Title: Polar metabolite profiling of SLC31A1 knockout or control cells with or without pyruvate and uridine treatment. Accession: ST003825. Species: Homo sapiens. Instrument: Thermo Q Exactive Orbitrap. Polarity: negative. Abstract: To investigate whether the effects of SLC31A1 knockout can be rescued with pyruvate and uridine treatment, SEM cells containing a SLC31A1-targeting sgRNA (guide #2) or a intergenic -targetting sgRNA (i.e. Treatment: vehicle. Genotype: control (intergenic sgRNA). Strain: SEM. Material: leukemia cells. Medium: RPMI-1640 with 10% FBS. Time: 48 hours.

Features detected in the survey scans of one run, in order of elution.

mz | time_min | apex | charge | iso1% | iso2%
431.065 | 6.98 | 9.6e4 | - | - | -
277.000 | 6.98 | 9.1e4 | - | - | -
181.062 | 6.98 | 8.5e4 | - | - | -
197.979 | 6.98 | 7.2e4 | - | - | -
465.101 | 7.00 | 8.6e4 | - | - | -
289.029 | 7.00 | 7.9e5 | 1 | 16 | -
333.047 | 7.00 | 7.2e5 | - | - | -
231.051 | 7.00 | 7.0e5 | - | - | -
207.051 | 7.00 | 5.9e5 | - | - | -
150.002 | 7.00 | 4.2e5 | - | - | -
245.030 | 7.00 | 3.5e5 | - | - | -
125.024 | 7.00 | 2.8e5 | - | - | -
124.004 | 7.00 | 2.6e5 | - | - | -
431.095 | 7.00 | 2.2e5 | 1 | 13 | -
319.988 | 7.00 | 2.2e5 | - | - | -
201.088 | 7.00 | 1.8e5 | - | - | -
349.078 | 7.00 | 1.8e5 | - | - | -
103.040 | 7.00 | 1.6e5 | - | - | -
183.078 | 7.00 | 1.6e5 | - | - | -
389.090 | 7.00 | 1.5e5 | - | - | -
155.035 | 7.00 | 1.4e5 | - | - | -
161.046 | 7.00 | 1.4e5 | - | - | -
365.010 | 7.00 | 1.3e5 | - | - | -
254.016 | 7.00 | 1.1e5 | - | - | -
503.050 | 7.00 | 1.1e5 | - | - | -
125.995 | 7.00 | 1.0e5 | - | - | -
485.078 | 7.00 | 9.7e4 | - | - | -
386.974 | 7.00 | 9.0e4 | - | - | -
258.062 | 7.00 | 8.9e4 | - | - | -
373.022 | 7.00 | 8.3e4 | - | - | -
266.060 | 7.02 | 7.6e4 | - | - | -
303.036 | 7.03 | 1.4e6 | - | - | -
321.001 | 7.03 | 1.2e6 | 1 | 34 | 13
85.030 | 7.03 | 9.9e5 | - | - | -
161.009 | 7.03 | 9.0e5 | - | - | -
217.036 | 7.03 | 6.4e5 | - | - | -
275.997 | 7.03 | 6.4e5 | - | - | -
305.052 | 7.03 | 5.7e5 | - | - | -
241.021 | 7.03 | 4.0e5 | - | - | -
169.014 | 7.03 | 3.2e5 | - | - | -
135.056 | 7.03 | 2.7e5 | - | - | -
278.013 | 7.03 | 2.7e5 | - | - | -
397.042 | 7.03 | 2.4e5 | - | - | -
143.035 | 7.03 | 2.2e5 | - | - | -
271.046 | 7.03 | 1.9e5 | - | - | -
315.036 | 7.03 | 1.9e5 | - | - | -
317.052 | 7.03 | 1.8e5 | - | - | -
205.035 | 7.03 | 1.5e5 | - | - | -
213.041 | 7.03 | 1.5e5 | - | - | -
201.982 | 7.03 | 1.4e5 | - | - | -
329.052 | 7.03 | 1.2e5 | - | - | -
152.083 | 7.03 | 1.0e5 | - | - | -
296.476 | 7.03 | 1.0e5 | - | - | -
465.070 | 7.03 | 9.9e4 | - | - | -
156.030 | 7.03 | 9.3e4 | - | - | -
134.025 | 7.03 | 8.4e4 | - | - | -
369.005 | 7.05 | 9.3e4 | - | - | -
230.011 | 7.05 | 1.0e6 | 1 | 15 | -
249.062 | 7.05 | 8.8e5 | 1 | 11 | -
275.041 | 7.05 | 8.2e5 | 1 | 14 | -
130.023 | 7.05 | 7.1e5 | 1 | 16 | -
273.073 | 7.05 | 3.3e5 | - | - | -
167.005 | 7.05 | 3.0e5 | - | - | -
199.025 | 7.05 | 2.4e5 | - | - | -
197.031 | 7.05 | 2.1e5 | - | - | -
255.062 | 7.05 | 2.1e5 | - | - | -
200.057 | 7.05 | 1.9e5 | - | - | -
237.062 | 7.05 | 1.9e5 | - | - | -
343.068 | 7.05 | 1.6e5 | 1 | 18 | 47
197.977 | 7.05 | 1.3e5 | - | - | -
123.015 | 7.05 | 1.3e5 | - | - | -
154.996 | 7.05 | 1.0e5 | - | - | -
156.996 | 7.05 | 8.4e4 | - | - | -
185.969 | 7.05 | 8.0e4 | - | - | -
201.041 | 7.08 | 7.7e5 | - | - | -
120.070 | 7.08 | 6.1e5 | - | - | -
495.063 | 7.08 | 1.1e5 | - | - | -
109.029 | 7.08 | 9.4e4 | - | - | -
176.028 | 7.08 | 8.4e4 | - | - | -
394.913 | 7.09 | 2.8e5 | - | - | -
303.975 | 7.09 | 1.9e5 | - | - | -
309.986 | 7.09 | 1.0e5 | - | - | -
461.075 | 7.10 | 1.5e6 | - | - | -
265.057 | 7.10 | 8.7e5 | - | - | -
460.078 | 7.10 | 4.3e5 | - | - | -
365.036 | 7.10 | 3.0e5 | - | - | -
368.011 | 7.10 | 2.6e5 | - | - | -
108.004 | 7.10 | 2.2e5 | - | - | -
369.003 | 7.10 | 1.6e5 | - | - | -
243.032 | 7.10 | 8.8e4 | - | - | -
405.028 | 7.10 | 8.1e4 | - | - | -
87.045 | 7.10 | 8.0e4 | - | - | -
261.039 | 7.12 | 9.3e4 | - | - | -
151.061 | 7.13 | 3.7e5 | - | - | -
183.030 | 7.13 | 3.0e5 | - | - | -
182.995 | 7.13 | 2.5e5 | - | - | -
261.047 | 7.13 | 2.0e5 | - | - | -
261.074 | 7.13 | 1.7e5 | - | - | -
154.995 | 7.13 | 1.1e5 | - | - | -
286.061 | 7.13 | 1.0e5 | - | - | -
97.029 | 7.13 | 7.2e4 | - | - | -
287.058 | 7.14 | 3.6e5 | - | - | -
261.091 | 7.14 | 1.0e5 | - | - | -
261.085 | 7.14 | 8.8e4 | - | - | -
153.020 | 7.15 | 5.8e5 | - | - | -
242.028 | 7.15 | 3.7e5 | - | - | -
159.030 | 7.15 | 2.4e5 | - | - | -
124.040 | 7.15 | 1.2e5 | - | - | -
244.055 | 7.15 | 9.7e4 | - | - | -
462.078 | 7.17 | 3.2e5 | 1 | 27 | -
293.052 | 7.17 | 1.4e6 | - | - | -
259.046 | 7.17 | 7.1e5 | - | - | -
263.066 | 7.17 | 5.1e5 | - | - | -
487.094 | 7.17 | 2.9e5 | 1 | 26 | -
283.264 | 7.17 | 2.7e5 | - | - | -
136.040 | 7.17 | 2.6e5 | - | - | -
228.997 | 7.17 | 2.2e5 | - | - | -
187.098 | 7.17 | 2.2e5 | - | - | -
469.084 | 7.17 | 1.9e5 | - | - | -
140.035 | 7.17 | 1.7e5 | - | - | -
573.092 | 7.17 | 1.0e5 | - | - | -
535.111 | 7.17 | 1.0e5 | - | - | -
382.982 | 7.17 | 9.9e4 | - | - | -
105.015 | 7.17 | 9.5e4 | - | - | -
103.040 | 7.17 | 8.7e4 | - | - | -
475.070 | 7.17 | 8.6e4 | - | - | -
112.012 | 7.17 | 8.3e4 | - | - | -
453.089 | 7.19 | 5.9e5 | 1 | 19 | -
189.021 | 7.20 | 6.4e5 | - | - | -
396.970 | 7.20 | 6.2e5 | - | - | -
276.987 | 7.20 | 5.5e5 | - | - | -
113.024 | 7.20 | 5.5e5 | - | - | -
304.037 | 7.20 | 5.5e5 | - | - | -
106.996 | 7.20 | 4.6e5 | - | - | -
426.937 | 7.20 | 4.6e5 | - | - | -
220.035 | 7.20 | 3.7e5 | - | - | -
394.992 | 7.20 | 3.2e5 | - | - | -
351.012 | 7.20 | 3.1e5 | - | - | -
303.975 | 7.20 | 2.4e5 | - | - | -
214.036 | 7.20 | 1.9e5 | - | - | -
139.051 | 7.20 | 1.6e5 | - | - | -
154.003 | 7.20 | 1.5e5 | - | - | -
407.064 | 7.20 | 1.2e5 | - | - | -
188.025 | 7.20 | 1.2e5 | - | - | -
351.979 | 7.20 | 1.1e5 | - | - | -
245.078 | 7.20 | 1.0e5 | - | - | -
321.985 | 7.20 | 9.6e4 | - | - | -
352.971 | 7.20 | 8.8e4 | - | - | -
154.996 | 7.20 | 8.0e4 | - | - | -
243.051 | 7.22 | 8.3e5 | - | - | -
172.033 | 7.22 | 5.0e5 | - | - | -
297.047 | 7.22 | 2.9e5 | - | - | -
98.025 | 7.22 | 2.2e5 | - | - | -
96.009 | 7.22 | 1.5e5 | - | - | -
225.041 | 7.22 | 1.4e5 | - | - | -
115.076 | 7.22 | 1.2e5 | - | - | -
505.104 | 7.22 | 7.5e4 | - | - | -
121.041 | 7.25 | 1.4e5 | - | - | -
137.024 | 7.25 | 1.4e5 | - | - | -
145.051 | 7.25 | 9.7e4 | - | - | -
218.036 | 7.27 | 1.3e6 | - | - | -
190.094 | 7.27 | 1.3e6 | - | - | -
531.117 | 7.27 | 6.9e5 | 1 | 27 | 6
233.048 | 7.27 | 5.7e5 | - | - | -
187.025 | 7.27 | 5.1e5 | - | - | -
374.078 | 7.27 | 4.2e5 | - | - | -
476.086 | 7.27 | 3.5e5 | - | - | -
306.036 | 7.27 | 1.8e5 | - | - | -
530.121 | 7.27 | 1.7e5 | - | - | -
294.055 | 7.27 | 1.6e5 | - | - | -
394.944 | 7.27 | 1.5e5 | - | - | -
458.903 | 7.27 | 1.4e5 | - | - | -
153.990 | 7.27 | 1.4e5 | - | - | -
253.003 | 7.27 | 1.2e5 | - | - | -
212.002 | 7.27 | 1.2e5 | - | - | -
189.091 | 7.27 | 1.1e5 | - | - | -
279.036 | 7.27 | 1.0e5 | - | - | -
153.992 | 7.27 | 1.0e5 | - | - | -
100.012 | 7.27 | 8.5e4 | - | - | -
135.986 | 7.27 | 8.4e4 | - | - | -
293.176 | 7.27 | 8.2e4 | - | - | -
339.004 | 7.27 | 8.0e4 | - | - | -
269.030 | 7.27 | 7.7e4 | - | - | -
227.202 | 7.27 | 7.5e4 | - | - | -
321.985 | 7.27 | 7.3e4 | - | - | -
206.031 | 7.30 | 1.2e6 | - | - | -
141.019 | 7.30 | 6.7e5 | - | - | -
345.083 | 7.30 | 3.4e5 | 1 | 26 | -
193.036 | 7.30 | 2.9e5 | - | - | -
301.069 | 7.30 | 2.4e5 | - | - | -
406.044 | 7.30 | 2.0e5 | - | - | -
425.057 | 7.30 | 1.7e5 | - | - | -
258.034 | 7.30 | 1.6e5 | - | - | -
127.040 | 7.30 | 1.5e5 | - | - | -
393.068 | 7.30 | 1.5e5 | - | - | -
170.046 | 7.30 | 1.4e5 | - | - | -
593.119 | 7.30 | 1.3e5 | - | - | -
449.057 | 7.30 | 1.2e5 | - | - | -
398.059 | 7.30 | 1.1e5 | - | - | -
216.015 | 7.30 | 1.0e5 | - | - | -
225.004 | 7.30 | 9.6e4 | - | - | -
130.051 | 7.30 | 9.6e4 | - | - | -
563.107 | 7.30 | 9.3e4 | - | - | -
182.046 | 7.30 | 7.9e4 | - | - | -
202.044 | 7.30 | 7.2e4 | - | - | -
460.901 | 7.32 | 9.0e4 | - | - | -
149.046 | 7.32 | 6.7e5 | - | - | -
170.994 | 7.32 | 3.9e5 | - | - | -
221.030 | 7.32 | 2.8e5 | - | - | -
183.000 | 7.32 | 2.6e5 | - | - | -
199.991 | 7.32 | 1.8e5 | - | - | -
148.033 | 7.32 | 1.7e5 | - | - | -
330.047 | 7.32 | 1.7e5 | - | - | -
232.051 | 7.32 | 1.6e5 | - | - | -
475.091 | 7.32 | 1.3e5 | - | - | -
784.155 | 7.32 | 1.3e5 | - | - | -
474.087 | 7.32 | 1.3e5 | - | - | -
197.996 | 7.32 | 1.3e5 | - | - | -
263.058 | 7.32 | 1.2e5 | - | - | -
151.994 | 7.32 | 1.2e5 | - | - | -
200.986 | 7.32 | 8.1e4 | - | - | -
495.100 | 7.32 | 7.6e4 | - | - | -
129.056 | 7.32 | 7.4e4 | - | - | -
347.026 | 7.32 | 7.3e4 | - | - | -
389.090 | 7.32 | 7.3e4 | - | - | -
426.080 | 7.32 | 7.3e4 | - | - | -
215.020 | 7.35 | 4.4e5 | - | - | -
479.085 | 7.35 | 3.5e5 | - | - | -
320.044 | 7.35 | 2.5e5 | - | - | -
229.036 | 7.35 | 2.3e5 | - | - | -
405.068 | 7.35 | 1.6e5 | - | - | -
96.977 | 7.35 | 1.4e5 | - | - | -
185.987 | 7.35 | 1.2e5 | - | - | -
237.125 | 7.35 | 1.2e5 | - | - | -
322.981 | 7.35 | 1.1e5 | - | - | -
471.100 | 7.35 | 1.1e5 | - | - | -
251.041 | 7.35 | 1.1e5 | - | - | -
109.029 | 7.35 | 9.6e4 | - | - | -
261.080 | 7.35 | 7.6e4 | - | - | -
503.086 | 7.37 | 7.9e4 | - | - | -
323.044 | 7.37 | 2.1e5 | - | - | -
143.108 | 7.37 | 1.6e5 | - | - | -
575.108 | 7.37 | 1.6e5 | 1 | 29 | -
139.005 | 7.37 | 1.0e5 | - | - | -
279.073 | 7.37 | 8.6e4 | - | - | -
207.034 | 7.37 | 8.6e4 | - | - | -
132.030 | 7.37 | 7.7e4 | - | - | -
325.067 | 7.37 | 7.5e4 | - | - | -
102.020 | 7.40 | 3.7e5 | - | - | -
76.970 | 7.40 | 3.5e5 | - | - | -
396.970 | 7.40 | 2.2e5 | - | - | -
166.054 | 7.40 | 1.6e5 | - | - | -
125.002 | 7.40 | 8.8e4 | - | - | -
153.990 | 7.42 | 1.3e5 | - | - | -
216.052 | 7.42 | 9.2e4 | - | - | -
153.946 | 7.42 | 7.4e4 | - | - | -
401.057 | 7.44 | 2.1e5 | - | - | -
162.041 | 7.45 | 6.9e5 | - | - | -
324.066 | 7.45 | 3.8e5 | - | - | -
218.031 | 7.45 | 2.5e5 | - | - | -
157.124 | 7.45 | 2.5e5 | - | - | -
74.025 | 7.45 | 1.7e5 | - | - | -
125.007 | 7.45 | 1.5e5 | - | - | -
197.977 | 7.45 | 1.2e5 | - | - | -
304.048 | 7.45 | 1.2e5 | - | - | -
151.995 | 7.45 | 1.1e5 | - | - | -
233.067 | 7.45 | 8.8e4 | - | - | -
478.099 | 7.45 | 7.4e4 | - | - | -
80.965 | 7.47 | 1.2e6 | - | - | -
87.009 | 7.47 | 9.5e5 | - | - | -
164.989 | 7.47 | 4.1e5 | - | - | -
341.975 | 7.47 | 1.2e5 | - | - | -
198.986 | 7.47 | 1.2e5 | - | - | -
171.103 | 7.47 | 1.1e5 | - | - | -
251.997 | 7.47 | 1.1e5 | - | - | -
129.039 | 7.47 | 9.6e4 | - | - | -
293.069 | 7.47 | 7.7e4 | - | - | -
116.983 | 7.47 | 7.2e4 | - | - | -
382.064 | 7.49 | 2.5e5 | - | - | -
523.074 | 7.49 | 8.7e4 | - | - | -
165.019 | 7.50 | 2.6e5 | - | - | -
361.078 | 7.50 | 2.4e5 | - | - | -
189.052 | 7.50 | 2.3e5 | - | - | -
325.998 | 7.50 | 2.0e5 | - | - | -
118.015 | 7.50 | 1.5e5 | - | - | -
364.053 | 7.50 | 1.4e5 | - | - | -
172.958 | 7.50 | 1.4e5 | - | - | -
197.996 | 7.50 | 1.3e5 | - | - | -
270.946 | 7.50 | 1.2e5 | - | - | -
275.002 | 7.50 | 1.1e5 | - | - | -
224.003 | 7.50 | 9.8e4 | - | - | -
168.013 | 7.50 | 9.1e4 | - | - | -
405.086 | 7.50 | 8.6e4 | - | - | -
405.048 | 7.50 | 7.6e4 | - | - | -
437.074 | 7.52 | 8.6e4 | - | - | -
110.025 | 7.52 | 3.0e5 | - | - | -
403.061 | 7.52 | 3.0e5 | 1 | 14 | -
127.999 | 7.52 | 2.4e5 | - | - | -
419.064 | 7.52 | 1.4e5 | - | - | -
349.059 | 7.52 | 1.1e5 | - | - | -
276.073 | 7.52 | 9.4e4 | - | - | -
505.065 | 7.52 | 9.3e4 | - | - | -
379.069 | 7.52 | 8.6e4 | - | - | -
176.028 | 7.52 | 8.1e4 | - | - | -
272.944 | 7.55 | 1.5e5 | - | - | -
381.032 | 7.55 | 8.6e4 | - | - | -
142.051 | 7.55 | 7.6e4 | - | - | -
375.057 | 7.57 | 1.6e5 | - | - | -
419.085 | 7.57 | 2.5e5 | 1 | 33 | -
262.057 | 7.57 | 2.2e5 | - | - | -
331.049 | 7.57 | 2.0e5 | - | - | -
571.077 | 7.57 | 1.3e5 | 1 | 16 | -
152.035 | 7.57 | 1.1e5 | - | - | -
199.171 | 7.57 | 1.1e5 | - | - | -
337.042 | 7.59 | 9.4e4 | - | - | -
391.089 | 7.60 | 5.9e5 | - | - | -
91.022 | 7.60 | 2.5e5 | - | - | -
93.035 | 7.60 | 1.8e5 | - | - | -
151.997 | 7.60 | 1.4e5 | - | - | -
301.057 | 7.60 | 1.1e5 | - | - | -
168.984 | 7.60 | 7.8e4 | - | - | -
333.083 | 7.62 | 1.2e5 | - | - | -
465.070 | 7.62 | 1.1e5 | - | - | -
433.080 | 7.62 | 1.3e6 | 1 | 19 | -
362.042 | 7.62 | 4.9e5 | - | - | -
276.041 | 7.62 | 3.8e5 | - | - | -
432.084 | 7.62 | 3.1e5 | - | - | -
378.050 | 7.62 | 3.0e5 | - | - | -
223.046 | 7.62 | 2.8e5 | - | - | -
272.089 | 7.62 | 2.3e5 | - | - | -
495.080 | 7.62 | 1.9e5 | 1 | 23 | -
229.959 | 7.62 | 1.7e5 | - | - | -
234.062 | 7.62 | 1.5e5 | - | - | -
390.049 | 7.62 | 1.5e5 | - | - | -
361.058 | 7.62 | 1.4e5 | - | - | -
445.100 | 7.62 | 1.3e5 | - | - | -
192.040 | 7.62 | 1.3e5 | - | - | -
388.089 | 7.62 | 8.3e4 | - | - | -
475.054 | 7.62 | 7.7e4 | - | - | -
381.049 | 7.64 | 7.1e5 | 1 | 13 | -
477.070 | 7.64 | 2.6e5 | - | - | -
321.065 | 7.64 | 8.5e4 | - | - | -
112.988 | 7.65 | 6.0e5 | - | - | -
191.056 | 7.65 | 5.6e5 | - | - | -
363.075 | 7.65 | 4.7e5 | 1 | 11 | 29
362.054 | 7.65 | 4.0e5 | - | - | -
86.025 | 7.65 | 2.8e5 | - | - | -
200.998 | 7.65 | 2.1e5 | - | - | -
219.176 | 7.65 | 1.9e5 | - | - | -
179.056 | 7.65 | 1.8e5 | - | - | -
380.052 | 7.65 | 1.8e5 | - | - | -
351.075 | 7.65 | 1.4e5 | - | - | -
381.079 | 7.65 | 1.2e5 | - | - | -
362.079 | 7.65 | 1.2e5 | - | - | -
392.093 | 7.65 | 1.1e5 | - | - | -
390.076 | 7.65 | 1.1e5 | - | - | -
84.009 | 7.65 | 1.0e5 | - | - | -
200.986 | 7.65 | 9.0e4 | - | - | -
116.983 | 7.65 | 8.9e4 | - | - | -
161.046 | 7.65 | 8.2e4 | - | - | -
409.078 | 7.65 | 8.0e4 | - | - | -
82.030 | 7.65 | 7.3e4 | - | - | -
476.073 | 7.65 | 7.1e4 | - | - | -
174.013 | 7.67 | 4.9e5 | - | - | -
319.067 | 7.67 | 4.4e5 | - | - | -
95.980 | 7.67 | 2.2e5 | - | - | -
262.018 | 7.67 | 1.9e5 | - | - | -
459.100 | 7.67 | 1.2e5 | - | - | -
87.045 | 7.67 | 1.0e5 | - | - | -
171.139 | 7.67 | 9.7e4 | - | - | -
170.046 | 7.67 | 9.1e4 | - | - | -
362.057 | 7.69 | 1.8e5 | - | - | -
402.992 | 7.69 | 1.3e5 | - | - | -
345.028 | 7.69 | 8.7e4 | - | - | -
389.073 | 7.70 | 4.7e5 | - | - | -
353.009 | 7.70 | 4.7e5 | 1 | 20 | -
327.048 | 7.70 | 4.7e5 | - | - | -
376.050 | 7.70 | 2.4e5 | - | - | -
153.031 | 7.70 | 1.9e5 | - | - | -
255.063 | 7.70 | 1.7e5 | - | - | -
380.065 | 7.70 | 1.6e5 | - | - | -
204.052 | 7.70 | 1.3e5 | - | - | -
377.053 | 7.70 | 1.2e5 | - | - | -
305.024 | 7.70 | 1.0e5 | - | - | -
247.995 | 7.70 | 9.3e4 | - | - | -
128.983 | 7.70 | 8.7e4 | - | - | -
319.078 | 7.70 | 8.6e4 | - | - | -
205.036 | 7.70 | 8.2e4 | - | - | -
397.009 | 7.70 | 7.2e4 | - | - | -
349.015 | 7.72 | 2.5e5 | 1 | 25 | -
287.052 | 7.73 | 4.8e5 | 1 | 10 | -
160.992 | 7.73 | 4.8e5 | - | - | -
111.020 | 7.73 | 2.7e5 | - | - | -
295.068 | 7.73 | 2.6e5 | - | - | -
395.064 | 7.73 | 1.4e5 | - | - | -
197.996 | 7.73 | 1.1e5 | - | - | -
202.044 | 7.73 | 9.1e4 | - | - | -
258.023 | 7.73 | 8.8e4 | - | - | -
447.077 | 7.73 | 7.5e4 | - | - | -
129.056 | 7.73 | 7.4e4 | - | - | -
